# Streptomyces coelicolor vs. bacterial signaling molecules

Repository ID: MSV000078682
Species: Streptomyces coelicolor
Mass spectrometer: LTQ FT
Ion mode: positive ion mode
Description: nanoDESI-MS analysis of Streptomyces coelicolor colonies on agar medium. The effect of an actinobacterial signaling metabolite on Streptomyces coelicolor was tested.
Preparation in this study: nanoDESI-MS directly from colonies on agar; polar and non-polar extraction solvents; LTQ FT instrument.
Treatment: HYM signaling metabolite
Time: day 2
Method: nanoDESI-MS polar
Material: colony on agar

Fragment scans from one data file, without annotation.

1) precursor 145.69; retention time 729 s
127.95, 100;
128.86, 32;
103.86, 26;
86.84, 21;
126.91, 19;
117.93, 15;
85.87, 9;
59.84, 6;
122.55, 5;
133.14, 4

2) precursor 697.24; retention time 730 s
678.26, 100;
679.27, 95;
652.33, 90;
549.41, 65;
653.29, 53;
651.34, 39;
550.36, 31;
633.26, 31;
516.12, 26;
680.38, 25;
509.18, 22;
453.24, 18;
661.31, 17;
576.27, 16;
568.28, 16;
531.18, 15;
636.16, 14;
581.18, 14;
565.08, 14;
660.26, 14;
580.23, 13;
677.22, 12;
605.73, 12;
637.15, 11;
567.25, 11;
582.27, 11;
551.40, 11;
577.32, 11;
583.26, 10;
666.19, 9;
597.24, 9;
634.37, 9;
673.89, 8;
566.00, 8;
687.58, 8;
440.13, 8

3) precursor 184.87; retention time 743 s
166.94, 100;
165.98, 63;
137.87, 40;
174.77, 36;
155.95, 35;
156.94, 16;
139.05, 15;
154.84, 13;
175.68, 11;
104.94, 10;
136.00, 10;
160.46, 9;
124.98, 8;
85.85, 6;
148.00, 5;
153.91, 5;
161.17, 5;
115.88, 4

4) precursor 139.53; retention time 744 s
95.87, 100;
73.88, 91;
120.90, 46;
94.89, 6;
121.90, 5

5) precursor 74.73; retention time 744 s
55.82, 100;
50.97, 54;
62.83, 33;
71.95, 31;
71.18, 25;
61.92, 14;
63.36, 7;
53.92, 5

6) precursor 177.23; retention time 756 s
158.97, 100;
157.92, 43;
148.93, 11;
129.96, 11;
59.82, 8;
130.91, 7;
159.94, 6;
116.93, 5

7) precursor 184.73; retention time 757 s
166.98, 100;
165.96, 63;
137.89, 43;
155.96, 34;
174.40, 29;
175.17, 25;
156.96, 20;
154.81, 19;
104.98, 13;
124.88, 12;
138.91, 11;
171.72, 8;
135.95, 7;
160.50, 7;
176.01, 6;
86.00, 6;
168.04, 5;
115.92, 5;
136.96, 5;
147.88, 5;
142.98, 4;
112.01, 4;
153.95, 4;
172.38, 4;
153.42, 4

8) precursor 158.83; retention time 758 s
111.91, 100;
114.87, 27;
113.86, 24;
112.92, 22;
101.95, 18;
140.86, 17;
69.88, 15;
115.91, 11;
146.82, 9;
98.79, 6;
129.93, 6;
94.91, 6;
102.93, 5;
116.86, 5;
139.97, 4

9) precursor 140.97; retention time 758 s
112.90, 100;
122.87, 14;
111.89, 10;
94.97, 10;
70.97, 8;
69.91, 6;
97.02, 6;
111.02, 5;
98.88, 5

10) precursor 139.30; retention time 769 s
73.88, 100;
95.90, 98;
120.87, 64;
94.90, 8;
121.93, 5;
113.86, 4;
126.53, 4

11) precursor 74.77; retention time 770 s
71.07, 100;
50.83, 74;
62.05, 58;
55.88, 42;
53.03, 11;
62.92, 6;
71.96, 5

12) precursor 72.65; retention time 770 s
54.83, 100;
61.79, 21;
70.88, 18

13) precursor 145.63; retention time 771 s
127.96, 100;
128.88, 31;
103.88, 25;
86.87, 22;
126.90, 15;
117.88, 13;
85.90, 10;
59.85, 6;
99.91, 5;
122.49, 4;
133.25, 4

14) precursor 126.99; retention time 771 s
85.87, 100;
98.91, 84;
108.89, 15;
110.87, 11;
84.94, 7

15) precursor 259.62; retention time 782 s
241.08, 100;
242.10, 46;
213.10, 33;
143.96, 30;
249.94, 27;
242.98, 26;
250.74, 21;
240.09, 17;
199.99, 15;
128.95, 15;
223.01, 12;
214.09, 12;
200.96, 10;
118.00, 10;
119.88, 10;
215.05, 10;
198.93, 9;
222.05, 8;
130.07, 7;
175.01, 6;
229.05, 5;
168.91, 5;
231.21, 5;
230.42, 5;
147.01, 5;
185.00, 5;
197.02, 5;
83.99, 5;
115.99, 4;
89.95, 4

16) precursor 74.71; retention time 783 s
71.62, 100;
55.81, 78;
50.85, 77;
62.84, 27;
62.31, 19;
63.39, 18;
54.18, 7;
72.41, 5

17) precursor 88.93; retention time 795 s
76.88, 100;
69.92, 71;
85.92, 47;
70.92, 34;
64.90, 11;
67.89, 10;
78.90, 9;
77.92, 9;
82.04, 7;
60.96, 5

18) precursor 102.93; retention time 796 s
90.27, 100;
91.18, 33;
81.34, 27;
83.84, 14;
99.14, 9;
55.92, 6;
84.85, 6;
82.22, 5

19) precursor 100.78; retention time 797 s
82.89, 100;
71.95, 72;
89.34, 64;
72.93, 51;
88.67, 24;
55.95, 22;
54.96, 19;
91.90, 19;
86.90, 16;
81.88, 15;
79.45, 14;
70.83, 12;
69.07, 11;
100.54, 11;
85.95, 7;
84.96, 6;
57.77, 4;
94.69, 4

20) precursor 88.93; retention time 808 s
76.77, 100;
69.86, 96;
85.75, 92;
67.86, 30;
70.87, 23;
78.85, 13;
86.40, 12;
72.00, 10;
77.41, 8;
77.95, 7;
65.05, 6;
55.13, 6;
68.52, 6

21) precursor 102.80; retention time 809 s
90.29, 100;
81.36, 28;
91.22, 19;
83.84, 14;
99.20, 9;
55.79, 9;
84.86, 5

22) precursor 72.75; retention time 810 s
61.90, 100;
54.81, 88;
70.78, 74;
52.77, 34;
63.86, 6

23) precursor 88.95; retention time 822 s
69.87, 100;
76.81, 70;
70.96, 44;
85.64, 44;
77.86, 14;
83.36, 5;
67.91, 4

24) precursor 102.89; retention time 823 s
90.21, 100;
91.15, 27;
81.36, 22;
83.82, 17;
99.15, 14;
55.80, 7;
84.93, 6;
82.19, 4

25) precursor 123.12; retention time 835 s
113.35, 100;
94.86, 71;
81.84, 36;
113.96, 32;
104.74, 31;
110.58, 16;
101.98, 15;
111.52, 14;
81.01, 14;
103.90, 14;
105.91, 13;
69.81, 12;
99.92, 9;
114.55, 8;
96.78, 7;
95.65, 7;
73.90, 6;
100.67, 6;
93.95, 5;
101.31, 4

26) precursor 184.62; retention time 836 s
166.94, 100;
165.96, 59;
174.40, 41;
137.90, 31;
155.95, 31;
175.17, 29;
160.56, 16;
157.09, 15;
124.85, 11;
171.72, 11;
105.00, 9;
176.06, 8;
138.93, 8;
85.90, 7;
155.04, 7;
135.89, 6;
116.06, 5;
153.87, 5;
136.95, 5;
104.06, 4;
69.95, 4;
153.36, 4

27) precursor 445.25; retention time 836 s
427.18, 100;
398.75, 97;
426.12, 80;
428.19, 44;
435.11, 36;
265.06, 28;
354.90, 27;
348.17, 22;
330.06, 22;
338.88, 22;
429.12, 21;
435.71, 17;
354.11, 17;
264.02, 17;
385.10, 17;
329.07, 17;
436.29, 16;
313.09, 16;
328.18, 15;
400.09, 15;
383.98, 15;
401.15, 14;
314.13, 14;
366.86, 14;
324.13, 13;
229.06, 13;
299.14, 12;
409.24, 12;
325.13, 12;
244.00, 11;
312.05, 11;
310.07, 10;
331.09, 10;
410.28, 10;
402.22, 9;
298.19, 9

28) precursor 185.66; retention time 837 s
166.91, 100;
168.93, 63;
167.90, 59;
156.98, 38;
104.86, 38;
154.87, 29;
175.66, 28;
130.03, 22;
138.98, 18;
158.01, 14;
139.96, 12;
112.86, 7;
114.01, 6;
176.63, 6;
137.95, 6;
69.93, 6;
141.93, 6;
111.94, 5;
149.95, 5;
136.96, 5;
121.92, 5;
124.95, 5;
73.92, 4

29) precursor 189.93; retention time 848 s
171.02, 100;
129.95, 31;
171.99, 28;
142.91, 23;
146.92, 22;
128.98, 21;
143.98, 18;
59.81, 12;
125.95, 9;
172.98, 8;
157.94, 8;
146.02, 6;
180.13, 5;
145.05, 4;
147.89, 4

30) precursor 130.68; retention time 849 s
83.87, 100;
118.82, 16;
121.36, 12;
84.83, 8;
111.91, 7;
73.89, 4

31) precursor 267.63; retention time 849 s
203.00, 100;
135.93, 88;
249.04, 46;
250.00, 19;
203.96, 10;
257.53, 5;
258.34, 4

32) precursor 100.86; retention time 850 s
82.82, 100;
88.81, 72;
71.88, 58;
89.41, 57;
83.82, 52;
72.84, 49;
57.02, 43;
58.90, 43;
81.87, 39;
54.90, 18;
57.95, 14;
78.04, 11;
97.42, 11;
60.96, 10;
90.13, 10;
68.95, 10;
79.45, 7;
95.00, 5

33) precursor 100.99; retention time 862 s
82.86, 100;
89.45, 40;
71.96, 30;
81.94, 24;
83.96, 18;
56.91, 12;
68.97, 10;
55.95, 10;
57.98, 9;
86.93, 6;
91.01, 6;
95.78, 4

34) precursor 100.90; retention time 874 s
82.79, 100;
84.05, 97;
91.99, 77;
71.89, 51;
88.36, 46;
89.34, 35;
56.98, 35;
72.97, 33;
81.90, 29;
89.96, 29;
55.80, 23;
61.05, 19;
58.95, 18;
68.95, 12;
57.96, 11;
55.05, 10;
98.50, 10;
70.64, 5

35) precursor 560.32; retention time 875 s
542.22, 100;
541.17, 80;
543.15, 32;
550.64, 24;
515.07, 22;
444.26, 22;
439.17, 21;
445.13, 20;
379.10, 19;
500.13, 19;
440.20, 18;
443.28, 17;
446.28, 17;
516.14, 16;
524.21, 15;
549.74, 14;
499.12, 13;
319.20, 13;
413.16, 11;
243.19, 11;
501.24, 11;
431.13, 10;
361.28, 10;
429.11, 10;
523.22, 9;
544.27, 9;
428.20, 9;
502.74, 9;
201.17, 9;
244.21, 9;
517.23, 8;
398.21, 8;
469.18, 8;
380.09, 8;
430.19, 8;
397.13, 8

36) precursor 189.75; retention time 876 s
171.00, 100;
172.00, 28;
129.96, 27;
128.92, 22;
142.95, 22;
146.93, 20;
144.01, 16;
59.83, 12;
173.09, 10;
125.95, 9;
157.95, 6;
145.95, 5;
180.13, 5

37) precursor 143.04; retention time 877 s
112.01, 100;
86.00, 98;
84.02, 75;
125.93, 70;
74.92, 56;
101.91, 38;
72.06, 37;
99.89, 32;
84.91, 22;
97.88, 21;
59.98, 17;
127.04, 12;
87.04, 8;
114.04, 7;
97.09, 6;
125.09, 4

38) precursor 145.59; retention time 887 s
127.93, 100;
128.90, 29;
103.88, 24;
86.89, 20;
117.92, 16;
126.93, 16;
85.89, 8;
133.26, 5;
59.85, 5

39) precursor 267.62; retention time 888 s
202.96, 100;
135.93, 99;
249.01, 44;
250.07, 18;
203.96, 9

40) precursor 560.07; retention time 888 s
541.24, 100;
542.29, 65;
445.22, 43;
540.28, 39;
549.59, 23;
443.26, 22;
444.19, 21;
379.08, 21;
543.25, 19;
514.36, 18;
523.24, 18;
499.09, 17;
550.55, 17;
516.23, 16;
439.21, 15;
524.31, 15;
446.26, 14;
515.30, 13;
348.21, 13;
427.17, 12;
529.22, 12;
440.18, 12;
413.17, 11;
500.07, 10;
530.17, 9;
502.10, 8;
428.12, 8;
244.15, 8;
398.20, 8;
469.21, 8;
429.15, 8;
537.39, 7;
551.45, 7;
412.18, 7;
397.30, 7;
498.28, 7
